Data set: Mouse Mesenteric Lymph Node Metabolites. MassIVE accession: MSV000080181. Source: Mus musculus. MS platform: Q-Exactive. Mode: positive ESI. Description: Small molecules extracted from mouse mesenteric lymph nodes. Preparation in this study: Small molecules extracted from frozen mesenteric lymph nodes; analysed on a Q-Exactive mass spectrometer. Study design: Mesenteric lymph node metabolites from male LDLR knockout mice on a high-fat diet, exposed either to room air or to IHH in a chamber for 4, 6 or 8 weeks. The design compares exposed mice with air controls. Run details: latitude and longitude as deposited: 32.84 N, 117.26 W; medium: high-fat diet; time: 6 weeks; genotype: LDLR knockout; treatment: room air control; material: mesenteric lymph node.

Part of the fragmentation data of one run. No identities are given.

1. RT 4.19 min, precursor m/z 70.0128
#m/z|intensità
56.9653|100
58.5049|3
67.5102|20

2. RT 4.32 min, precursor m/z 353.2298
#m/z|intensità
54.9636|20
201.0181|24
308.9040|100
342.8631|31

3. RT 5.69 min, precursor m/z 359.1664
#m/z|intensità
67.0546|5
69.0702|6
72.9374|6
81.0699|8
82.0652|8
90.9477|9
91.0543|6
95.0854|7
101.0598|5
105.0699|6
129.0549|8
147.0652|6
164.9995|13
168.9971|8
185.0109|6
189.0084|8
192.9952|5
203.0210|6
209.0273|6
229.0365|9
357.1509|11
359.1667|100

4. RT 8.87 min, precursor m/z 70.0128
#m/z|intensità
56.9653|100
58.5050|3
67.5102|22
